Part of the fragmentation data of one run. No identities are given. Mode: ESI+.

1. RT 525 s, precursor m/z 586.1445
Peak,m/e,height %
1,181.0852,9
2,370.0632,8
3,476.1239,2
4,490.1392,2
5,491.1463,3
6,506.1710,21
7,507.1721,4
8,509.1048,3
9,523.1253,2
10,524.1273,100
11,525.1295,19
12,526.1245,10
13,539.1498,9
14,586.1451,88

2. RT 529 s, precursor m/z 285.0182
Peak,m/e,height %
1,75.0166,25
2,90.0040,38
3,105.0275,58
4,119.0484,56
5,134.0256,29
6,163.0062,16
7,174.0474,24
8,194.9783,18
9,207.0276,31
10,221.0034,18
11,236.0271,29
12,254.0236,14
13,283.0218,100
14,285.0188,28

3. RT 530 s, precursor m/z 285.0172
Peak,m/e,height %
1,75.0168,22
2,90.0039,34
3,105.0274,45
4,119.0488,39
5,134.0254,38
6,174.0480,21
7,194.9778,14
8,207.0277,32
9,210.0015,15
10,221.0024,16
11,236.0268,28
12,254.0237,15
13,283.0216,100
14,285.0182,26

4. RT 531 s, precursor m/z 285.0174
Peak,m/e,height %
1,75.0169,23
2,90.0037,38
3,105.0272,53
4,119.0487,45
5,134.0256,34
6,174.0480,23
7,194.9786,20
8,207.0276,27
9,210.0015,15
10,221.0028,18
11,236.0264,34
12,254.0233,15
13,283.0220,100
14,285.0175,24

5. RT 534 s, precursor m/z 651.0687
Peak,m/e,height %
1,261.9892,21
2,337.0290,100
3,338.0333,6
4,339.0271,11
5,355.0388,4

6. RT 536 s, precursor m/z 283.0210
Peak,m/e,height %
1,75.0167,27
2,90.0038,47
3,105.0273,56
4,134.0253,28
5,163.0060,15
6,174.0479,25
7,192.0045,13
8,194.9780,24
9,207.0280,26
10,210.0017,13
11,221.0025,20
12,236.0262,28
13,254.0237,13
14,283.0215,100

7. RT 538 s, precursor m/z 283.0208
Peak,m/e,height %
1,75.0167,30
2,90.0039,55
3,105.0272,66
4,134.0254,30
5,163.0057,18
6,174.0479,30
7,192.0041,14
8,194.9778,25
9,207.0275,26
10,210.0017,13
11,221.0025,21
12,236.0261,30
13,254.0235,13
14,283.0215,100

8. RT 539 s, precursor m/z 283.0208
Peak,m/e,height %
1,75.0168,27
2,90.0040,46
3,105.0274,54
4,134.0255,27
5,163.0061,15
6,174.0479,25
7,192.0046,12
8,194.9788,21
9,207.0279,25
10,210.0016,14
11,221.0027,20
12,236.0264,30
13,254.0235,14
14,283.0217,100

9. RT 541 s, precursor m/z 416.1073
Peak,m/e,height %
1,121.0466,15
2,218.0910,9
3,245.0766,8
4,257.0733,8
5,260.0473,7
6,262.0620,15
7,278.0566,18
8,289.0431,8
9,291.0596,11
10,307.0546,9
11,321.0965,9
12,322.1025,17
13,351.1019,12
14,416.1080,100

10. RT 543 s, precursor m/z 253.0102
Peak,m/e,height %
1,161.0268,5
2,176.0090,5
3,179.9904,4
4,190.0243,8
5,193.9655,7
6,203.9998,4
7,219.0231,26
8,222.9642,67
9,224.9601,6
10,236.9807,32
11,237.9874,100
12,238.9828,9
13,239.9831,9
14,253.0113,48

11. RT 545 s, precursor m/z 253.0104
Peak,m/e,height %
1,113.0241,6
2,161.0261,6
3,190.0250,12
4,193.9651,7
5,205.0084,6
6,219.0236,20
7,221.9578,6
8,222.9642,70
9,224.9600,6
10,236.9802,29
11,237.9874,100
12,238.9823,6
13,239.9838,10
14,253.0107,46

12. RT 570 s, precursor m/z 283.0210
Peak,m/e,height %
1,160.9910,8
2,165.9799,13
3,189.9887,46
4,190.9935,7
5,194.9783,25
6,206.0197,15
7,218.9867,100
8,220.0351,30
9,223.9772,17
10,239.0005,26
11,252.9751,22
12,254.0230,37
13,267.9983,73
14,283.0222,47

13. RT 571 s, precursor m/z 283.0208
Peak,m/e,height %
1,160.9903,8
2,165.9802,16
3,189.9888,48
4,194.9785,25
5,206.0201,12
6,218.9870,100
7,220.0363,21
8,220.9828,7
9,223.9770,18
10,239.0005,19
11,252.9748,22
12,254.0236,26
13,267.9983,58
14,283.0220,30

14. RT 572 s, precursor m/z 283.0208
Peak,m/e,height %
1,160.9903,8
2,165.9799,15
3,189.9888,46
4,194.9781,26
5,206.0205,12
6,218.9872,100
7,220.0357,24
8,220.9837,7
9,223.9768,19
10,239.0000,22
11,252.9747,23
12,254.0235,31
13,267.9982,72
14,283.0213,37

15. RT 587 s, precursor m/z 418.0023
Peak,m/e,height %
1,78.9668,27
2,222.9934,6
3,231.0110,12
4,245.0276,7
5,246.0338,17
6,247.0419,12
7,251.9904,12
8,279.0147,20
9,294.0380,100
10,295.0386,11
11,296.0330,7
12,323.0034,5
13,339.0351,12
14,418.0018,8

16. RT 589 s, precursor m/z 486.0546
Peak,m/e,height %
1,372.0932,7
2,404.0645,8
3,405.0715,7
4,406.0804,34
5,424.0371,81
6,426.0310,5
7,486.0551,100

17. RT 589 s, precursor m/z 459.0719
Peak,m/e,height %
1,222.0430,9
2,248.0501,9
3,305.0698,15
4,332.0521,25
5,333.0585,7
6,334.0667,7
7,351.0579,34
8,365.0346,10
9,379.0509,9
10,380.0565,100
11,381.0563,6
12,382.0547,9
13,393.0573,15
14,411.0708,8

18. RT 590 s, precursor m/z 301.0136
Peak,m/e,height %
1,190.9922,24
2,191.9999,12
3,205.0076,11
4,222.9650,34
5,223.9717,23
6,236.9800,25
7,237.9884,46
8,238.9948,16
9,253.0121,28
10,254.0199,33
11,255.9444,17
12,270.9680,24
13,285.9913,60
14,301.0149,100

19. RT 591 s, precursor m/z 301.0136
Peak,m/e,height %
1,190.9923,32
2,191.9994,12
3,205.0088,15
4,222.9643,45
5,223.9715,23
6,236.9804,25
7,237.9879,62
8,238.9950,23
9,253.0110,27
10,254.0190,38
11,255.9439,26
12,270.9675,30
13,285.9914,66
14,301.0146,100

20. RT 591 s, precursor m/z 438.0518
Peak,m/e,height %
1,314.0450,7
2,346.0304,9
3,347.0352,36
4,361.0545,6
5,362.0569,10
6,372.0372,5
7,376.0341,42
8,379.0084,27
9,391.0521,8
10,394.0314,12
11,406.0262,7
12,409.0549,14
13,420.0435,8
14,438.0528,100

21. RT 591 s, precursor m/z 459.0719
Peak,m/e,height %
1,222.0422,9
2,248.0482,8
3,305.0710,18
4,322.0592,6
5,332.0529,27
6,333.0596,9
7,351.0580,34
8,365.0338,13
9,379.0525,9
10,380.0560,100
11,381.0583,7
12,382.0515,10
13,393.0602,13
14,411.0715,7

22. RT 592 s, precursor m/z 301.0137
Peak,m/e,height %
1,190.9921,30
2,191.9995,13
3,205.0081,17
4,222.9646,43
5,223.9716,22
6,236.9803,32
7,237.9879,59
8,238.9946,23
9,253.0112,28
10,254.0190,38
11,255.9438,25
12,270.9674,26
13,285.9905,64
14,301.0142,100

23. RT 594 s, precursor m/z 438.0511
Peak,m/e,height %
1,213.0488,9
2,314.0443,10
3,346.0286,13
4,347.0354,60
5,361.0511,8
6,362.0564,12
7,372.0374,8
8,376.0330,63
9,379.0077,38
10,394.0302,17
11,406.0270,12
12,409.0547,11
13,420.0403,9
14,438.0518,100

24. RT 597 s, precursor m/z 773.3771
Peak,m/e,height %
1,83.0489,2
2,101.0598,2
3,175.0152,12
4,231.0784,7
5,232.0816,1
6,275.0678,7
7,331.1303,100
8,332.1342,14
9,333.1368,2
10,344.2794,2
11,387.1926,98
12,388.1960,18
13,389.1989,2
14,773.3788,5

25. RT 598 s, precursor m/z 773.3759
Peak,m/e,height %
1,83.0486,3
2,101.0591,1
3,175.0151,11
4,227.0476,1
5,231.0780,7
6,275.0677,7
7,331.1306,100
8,332.1346,14
9,333.1375,2
10,344.2794,3
11,387.1926,94
12,388.1961,17
13,389.1977,2
14,773.3755,5

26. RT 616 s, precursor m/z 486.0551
Peak,m/e,height %
1,344.0490,5
2,347.0349,11
3,358.0207,7
4,376.0330,28
5,379.0078,6
6,394.0317,12
7,406.0270,7
8,409.0530,9
9,424.0370,6
10,437.0488,6
11,438.0518,100
12,439.0556,7
13,440.0469,10
14,486.0561,11

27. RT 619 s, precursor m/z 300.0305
Peak,m/e,height %
1,190.9924,67
2,206.0158,25
3,221.0396,67
4,221.9808,12
5,235.0143,27
6,235.9954,12
7,237.0041,16
8,238.0109,22
9,250.0377,23
10,253.0346,18
11,254.9603,34
12,269.9836,62
13,285.0070,44
14,300.0304,100

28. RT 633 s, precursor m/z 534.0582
Peak,m/e,height %
1,69.0332,3
2,155.0706,3
3,205.0440,24
4,219.0190,14
5,220.0270,3
6,221.0344,3
7,234.0422,22
8,253.0066,10
9,267.0263,3
10,268.0296,100
11,269.0321,6
12,270.0262,6
13,424.0229,10
14,486.0545,11

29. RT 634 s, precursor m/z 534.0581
Peak,m/e,height %
1,69.0333,4
2,155.0696,3
3,205.0436,29
4,219.0183,12
5,220.0264,3
6,234.0425,20
7,253.0070,9
8,268.0297,100
9,269.0322,5
10,270.0253,8
11,424.0230,10
12,468.0459,3
13,486.0538,9

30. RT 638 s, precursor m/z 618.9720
Peak,m/e,height %
1,319.9773,2
2,320.9810,100
3,321.9810,7
4,322.9773,12
5,338.9922,6
6,467.9669,2

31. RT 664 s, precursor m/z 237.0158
Peak,m/e,height %
1,88.0200,12
2,114.0276,7
3,144.9912,10
4,145.9992,14
5,147.0069,7
6,160.0148,24
7,175.0383,9
8,177.9712,16
9,189.0125,15
10,192.9953,8
11,206.9690,27
12,208.0179,35
13,221.9924,16
14,237.0165,100

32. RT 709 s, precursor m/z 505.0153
Peak,m/e,height %
1,268.0308,17
2,393.9855,20
3,409.0108,9
4,411.0245,12
5,412.9493,8
6,427.9742,100
7,428.9749,8
8,429.9706,14
9,442.9963,61
10,444.9928,8
11,457.0136,17
12,458.0196,33
13,459.0240,10
14,505.0155,16

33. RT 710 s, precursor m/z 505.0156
Peak,m/e,height %
1,268.0300,11
2,393.9861,20
3,394.9922,9
4,409.0103,9
5,411.0251,10
6,412.9510,8
7,427.9735,100
8,428.9748,8
9,429.9709,12
10,442.9969,55
11,457.0124,15
12,458.0195,33
13,459.0222,8
14,505.0166,17

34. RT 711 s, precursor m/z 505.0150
Peak,m/e,height %
1,268.0309,12
2,393.9850,20
3,409.0091,9
4,411.0239,13
5,412.9507,8
6,427.9732,100
7,428.9741,9
8,429.9692,13
9,442.9961,58
10,444.9934,9
11,457.0131,14
12,458.0202,34
13,459.0222,8
14,505.0155,17

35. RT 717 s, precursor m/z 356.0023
Peak,m/e,height %
1,230.9983,6
2,246.9874,7
3,259.9955,36
4,261.0029,10
5,277.9530,11
6,278.9600,13
7,292.9763,34
8,293.9831,43
9,294.9820,8
10,295.9789,7
11,307.9988,5
12,309.0073,50
13,310.0065,5
14,356.0022,100

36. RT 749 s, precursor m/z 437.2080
Peak,m/e,height %
1,186.0070,14
2,195.0118,22
3,204.0179,22
4,204.9803,16
5,222.9902,15
6,235.0640,11
7,253.0756,13
8,261.0434,23
9,279.0538,27
10,279.1060,18
11,297.0643,39
12,298.1321,21
13,307.1366,71
14,437.2075,100

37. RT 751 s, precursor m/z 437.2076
Peak,m/e,height %
1,177.0013,12
2,195.0124,27
3,204.0177,19
4,204.9808,16
5,222.9902,13
6,235.0640,12
7,241.0022,12
8,261.0431,27
9,279.0533,26
10,279.1067,21
11,297.0651,39
12,298.1321,23
13,307.1374,74
14,437.2079,100

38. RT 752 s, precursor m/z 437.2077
Peak,m/e,height %
1,186.0062,17
2,195.0123,37
3,204.0181,20
4,204.9809,21
5,222.9917,22
6,235.0634,20
7,241.0010,16
8,261.0429,41
9,279.0536,37
10,279.1063,22
11,297.0641,44
12,298.1313,24
13,307.1372,63
14,437.2076,100

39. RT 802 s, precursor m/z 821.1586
Peak,m/e,height %
1,680.1617,5
2,709.1568,9
3,712.1318,11
4,774.1496,3
5,803.1476,14
6,804.1484,4
7,821.1584,100

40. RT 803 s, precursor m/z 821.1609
Peak,m/e,height %
1,680.1614,4
2,709.1592,12
3,710.1608,2
4,712.1329,10
5,713.1357,3
6,741.1319,4
7,774.1538,3
8,803.1486,15
9,804.1522,5
10,805.1458,3
11,821.1598,100

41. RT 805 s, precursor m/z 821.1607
Peak,m/e,height %
1,121.0056,2
2,301.1390,2
3,709.1581,8
4,712.1331,11
5,713.1339,3
6,714.1265,3
7,741.1288,3
8,774.1527,3
9,803.1484,12
10,804.1508,3
11,805.1496,4
12,821.1598,100

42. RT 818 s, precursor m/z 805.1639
Peak,m/e,height %
1,725.1361,5
2,787.1528,10
3,805.1624,100

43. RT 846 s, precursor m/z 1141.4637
Peak,m/e,height %
1,155.0694,3
2,1141.4667,100

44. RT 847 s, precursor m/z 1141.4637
Peak,m/e,height %
1,155.0690,4
2,1141.4670,100

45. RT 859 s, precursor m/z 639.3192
Peak,m/e,height %
1,83.0484,14
2,117.0093,18
3,133.1007,10
4,179.0615,8
5,181.0255,60
6,197.0700,7
7,243.1515,12
8,283.1088,7
9,313.1208,8
10,321.0298,7
11,369.1821,30
12,370.1865,7
13,377.0906,10
14,639.3201,100

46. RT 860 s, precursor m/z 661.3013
Peak,m/e,height %
1,455.1353,21
2,456.1401,4
3,605.2386,13
4,606.2388,3
5,661.3017,100

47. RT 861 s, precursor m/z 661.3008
Peak,m/e,height %
1,455.1364,22
2,456.1422,4
3,605.2413,14
4,606.2446,4
5,661.3024,100

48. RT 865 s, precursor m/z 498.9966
Peak,m/e,height %
1,417.0081,10
2,418.0106,6
3,433.0403,8
4,435.9710,5
5,450.9936,11
6,468.9492,30
7,470.9445,6
8,498.9962,100

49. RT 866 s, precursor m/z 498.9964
Peak,m/e,height %
1,388.0084,3
2,417.0069,8
3,433.0373,6
4,435.9711,7
5,450.9953,11
6,468.9503,29
7,470.9424,4
8,498.9955,100

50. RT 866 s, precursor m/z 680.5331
Peak,m/e,height %
1,112.0275,7
2,115.0858,9
3,231.1424,42
4,232.1448,2
5,350.2573,44
6,350.7592,18
7,351.2601,5
8,351.2990,3
9,353.2654,100
10,354.2693,24
11,369.3098,3
12,515.3951,30
13,515.8969,19
14,516.3978,7

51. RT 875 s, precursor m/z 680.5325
Peak,m/e,height %
1,115.0863,8
2,231.1429,10
3,350.2578,44
4,350.7598,20
5,351.2612,5
6,351.2994,3
7,353.2658,100
8,354.2694,22
9,359.2640,2
10,369.3119,2
11,387.2407,2
12,515.3957,24
13,515.8969,17
14,516.3982,5

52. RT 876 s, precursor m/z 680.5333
Peak,m/e,height %
1,115.0864,6
2,231.1433,10
3,240.1482,2
4,350.2578,51
5,350.7599,22
6,351.2610,6
7,351.3007,3
8,353.2662,100
9,354.2697,23
10,369.3106,2
11,387.2423,2
12,515.3958,26
13,515.8981,18
14,516.3995,6

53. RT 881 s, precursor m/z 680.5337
Peak,m/e,height %
1,115.0860,6
2,231.1422,11
3,240.1476,2
4,350.2573,54
5,350.7591,24
6,351.2604,6
7,351.3000,2
8,353.2654,100
9,354.2690,21
10,359.2631,2
11,387.2420,2
12,515.3948,29
13,515.8966,17
14,516.3977,5

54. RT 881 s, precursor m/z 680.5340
Peak,m/e,height %
1,115.0862,6
2,231.1428,10
3,240.1479,2
4,350.2579,55
5,350.7599,22
6,351.2619,5
7,351.3002,2
8,353.2661,100
9,354.2693,22
10,359.2632,2
11,387.2418,2
12,515.3964,28
13,515.8981,18
14,516.3987,6

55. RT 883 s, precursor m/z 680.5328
Peak,m/e,height %
1,115.0862,7
2,231.1426,10
3,350.2576,55
4,350.7596,23
5,351.2607,6
6,351.2990,3
7,353.2657,100
8,354.2693,23
9,369.3111,2
10,387.2416,2
11,515.3957,27
12,515.8975,18
13,516.3984,6
14,516.9012,2

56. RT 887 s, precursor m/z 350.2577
Peak,m/e,height %
1,81.0694,12
2,85.1009,12
3,95.0854,25
4,109.1003,13
5,112.0271,21
6,131.0010,31
7,149.0118,16
8,231.1422,13
9,239.2364,31
10,295.1933,20
11,313.2058,21
12,313.2730,41
13,331.2157,19
14,350.2562,100

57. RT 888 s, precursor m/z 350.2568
Peak,m/e,height %
1,95.0854,16
2,112.0280,18
3,131.0007,33
4,231.1430,14
5,239.2347,30
6,295.1942,18
7,313.2039,23
8,313.2728,31
9,331.2152,25
10,335.2940,13
11,350.2578,100

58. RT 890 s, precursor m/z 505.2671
Peak,m/e,height %
1,123.1168,5
2,124.1119,26
3,136.0518,100
4,137.0543,6
5,138.0483,11
6,162.0667,4
7,505.2662,34

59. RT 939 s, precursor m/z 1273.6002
Peak,m/e,height %
1,581.2428,14
2,582.2467,4
3,637.3057,100
4,638.3089,34
5,639.3116,7
6,1273.6030,35

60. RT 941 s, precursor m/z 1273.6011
Peak,m/e,height %
1,581.2427,14
2,582.2473,4
3,637.3057,100
4,637.6356,1
5,638.3091,34
6,639.3126,7
7,1273.6033,35

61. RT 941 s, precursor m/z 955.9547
Peak,m/e,height %
1,393.0863,1
2,525.1811,3
3,581.2429,32
4,582.2470,10
5,583.2501,2
6,637.3051,100
7,638.3087,35
8,639.3118,8
9,640.3138,1

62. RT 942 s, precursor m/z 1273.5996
Peak,m/e,height %
1,581.2429,16
2,582.2463,4
3,637.3058,100
4,638.3094,36
5,639.3117,7
6,640.3150,1
7,1273.6029,32

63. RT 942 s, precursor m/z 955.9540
Peak,m/e,height %
1,393.0859,1
2,525.1798,3
3,581.2422,32
4,582.2454,10
5,583.2490,2
6,637.3049,100
7,638.3087,36
8,639.3104,8
9,640.3146,1

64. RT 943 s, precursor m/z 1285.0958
Peak,m/e,height %
1,581.2416,11
2,637.3049,100
3,638.3085,39
4,639.3132,7
5,654.3326,5
6,659.2872,42
7,660.2902,14
8,966.4400,7
9,966.9449,9
10,967.4437,5
11,1273.6027,43
12,1274.6075,30
13,1275.6057,11
14,1285.0927,20

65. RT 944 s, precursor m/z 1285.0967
Peak,m/e,height %
1,581.2429,9
2,637.3061,100
3,638.3090,36
4,639.3116,7
5,654.3306,7
6,659.2869,45
7,660.2904,13
8,966.4441,7
9,966.9474,7
10,967.4498,5
11,1273.6019,42
12,1274.6079,29
13,1275.6073,11
14,1285.0917,27

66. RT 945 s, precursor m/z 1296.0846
Peak,m/e,height %
1,637.3055,21
2,638.3099,9
3,659.2867,100
4,660.2907,32
5,661.2944,7
6,974.9570,6
7,975.4592,10
8,977.4352,19
9,977.9356,19
10,978.4379,11
11,1293.0940,11
12,1293.5991,15
13,1294.0995,12
14,1296.0841,33

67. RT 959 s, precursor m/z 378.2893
Peak,m/e,height %
1,95.0854,25
2,112.0278,79
3,121.0324,17
4,131.0014,38
5,149.0111,12
6,223.0494,14
7,245.1601,25
8,267.2684,35
9,341.3061,60
10,342.3096,25
11,359.3171,15
12,378.2878,100

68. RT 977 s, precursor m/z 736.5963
Peak,m/e,height %
1,245.1578,2
2,378.2888,22
3,378.7903,10
4,379.2913,3
5,381.2969,100
6,382.3005,20
7,383.3045,2
8,557.4415,13
9,557.9431,10
10,558.4447,4
11,558.9498,1
12,563.5022,1

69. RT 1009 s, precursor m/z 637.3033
Peak,m/e,height %
1,83.0484,4
2,147.1170,22
3,148.1195,3
4,163.0153,3
5,260.9927,10
6,337.0241,32
7,393.0862,41
8,394.0904,6
9,637.3047,100

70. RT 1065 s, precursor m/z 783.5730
Peak,m/e,height %
1,171.0046,1
2,189.0164,2
3,281.1732,2
4,301.1407,6
5,393.2972,100
6,394.3005,21
7,395.3056,2
8,413.2659,47
9,414.2693,12
10,415.2701,1

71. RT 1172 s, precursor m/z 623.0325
Peak,m/e,height %
1,289.9437,11
2,290.9275,13
3,331.9524,22
4,351.9615,15
5,393.9712,35
6,413.9801,18
7,415.9716,16
8,455.9861,24
9,475.9947,24
10,477.9881,31
11,540.0058,60
12,558.0165,20
13,623.0311,100

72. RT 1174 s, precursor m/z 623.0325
Peak,m/e,height %
1,125.9916,12
2,289.9436,19
3,291.9379,12
4,331.9550,25
5,351.9590,15
6,393.9699,42
7,413.9747,26
8,415.9732,19
9,455.9898,28
10,475.9937,31
11,477.9901,45
12,540.0054,87
13,558.0165,37
14,623.0323,100

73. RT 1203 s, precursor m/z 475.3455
Peak,m/e,height %
1,150.9696,23
2,152.9485,16
3,166.9643,17
4,168.9438,13
5,193.0169,100
6,194.0172,16
7,209.0116,25
8,211.0267,22
9,227.0225,18
10,249.0789,31
11,265.0740,13
12,267.0894,25
13,283.0852,18
14,475.3452,86

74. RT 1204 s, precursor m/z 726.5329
Peak,m/e,height %
1,95.0849,3
2,111.0436,6
3,119.0852,100
4,120.0887,8
5,129.0546,5
6,135.0796,5
7,197.0825,4
8,235.0965,33
9,236.0999,4
10,681.4709,8
11,682.4746,3
12,726.5290,25

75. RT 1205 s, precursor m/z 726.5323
Peak,m/e,height %
1,91.0542,3
2,107.0853,3
3,111.0444,5
4,119.0854,100
5,120.0888,9
6,129.0554,7
7,135.0797,4
8,197.0809,8
9,235.0964,48
10,236.1012,6
11,681.4749,9
12,726.5330,30

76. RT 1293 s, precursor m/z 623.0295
Peak,m/e,height %
1,70.0657,16
2,115.0865,100
3,351.3023,19
4,623.0317,69

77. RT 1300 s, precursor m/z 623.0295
Peak,m/e,height %
1,115.0870,70
2,540.0095,34
3,623.0317,100

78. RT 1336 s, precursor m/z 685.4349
Peak,m/e,height %
1,115.0857,1
2,685.4354,100

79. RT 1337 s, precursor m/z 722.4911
Peak,m/e,height %
1,115.0868,3
2,439.2035,20
3,440.2054,6
4,495.2667,73
5,496.2706,22
6,497.2723,3
7,551.3282,33
8,552.3316,13
9,607.3914,12
10,608.3930,5
11,663.4523,100
12,664.4562,40
13,665.4608,9
14,685.4365,4

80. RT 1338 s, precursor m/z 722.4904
Peak,m/e,height %
1,383.1392,3
2,439.2034,23
3,440.2063,5
4,495.2658,80
5,496.2693,24
6,497.2729,3
7,551.3289,37
8,552.3305,13
9,607.3887,10
10,608.3955,5
11,663.4520,100
12,664.4563,46
13,665.4600,6
14,685.4362,4

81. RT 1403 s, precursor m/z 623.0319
Peak,m/e,height %
1,125.9903,18
2,287.9475,16
3,289.9425,16
4,331.9532,23
5,351.9604,14
6,393.9717,47
7,413.9768,23
8,455.9888,24
9,475.9936,27
10,477.9886,42
11,540.0073,72
12,558.0166,29
13,623.0320,100

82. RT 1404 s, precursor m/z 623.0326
Peak,m/e,height %
1,289.9419,23
2,331.9541,22
3,351.9597,18
4,393.9709,35
5,413.9785,22
6,415.9718,17
7,455.9888,36
8,475.9930,33
9,477.9894,39
10,540.0067,72
11,558.0186,32
12,623.0305,100

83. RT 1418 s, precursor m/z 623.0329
Peak,m/e,height %
1,269.9361,14
2,289.9418,14
3,331.9537,23
4,351.9560,16
5,393.9704,43
6,413.9778,24
7,415.9714,24
8,455.9881,32
9,475.9949,28
10,477.9893,41
11,540.0051,68
12,558.0191,29
13,623.0303,100

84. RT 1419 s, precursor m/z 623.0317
Peak,m/e,height %
1,125.9912,13
2,289.9422,13
3,331.9523,29
4,351.9597,19
5,393.9712,30
6,413.9760,24
7,455.9872,16
8,475.9935,25
9,477.9880,43
10,540.0068,73
11,558.0212,25
12,623.0330,100

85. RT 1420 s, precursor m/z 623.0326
Peak,m/e,height %
1,125.9905,13
2,269.9372,13
3,331.9542,20
4,351.9594,16
5,393.9708,34
6,413.9774,30
7,415.9714,16
8,455.9862,22
9,475.9908,23
10,477.9893,35
11,540.0053,66
12,558.0173,21
13,623.0309,100

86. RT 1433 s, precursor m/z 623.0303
Peak,m/e,height %
1,125.9907,16
2,269.9361,14
3,289.9427,20
4,331.9547,26
5,351.9631,16
6,393.9720,43
7,413.9780,29
8,415.9720,16
9,455.9880,25
10,475.9938,34
11,477.9908,38
12,540.0073,66
13,558.0175,24
14,623.0316,100

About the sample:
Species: Burkholderia cenocepacia
Instrument: impact II
Strain: J2315
Extract: ethyl acetate
Genotype: wild type
Method: positive mode, impact II
Medium: M9 minimal medium
Title: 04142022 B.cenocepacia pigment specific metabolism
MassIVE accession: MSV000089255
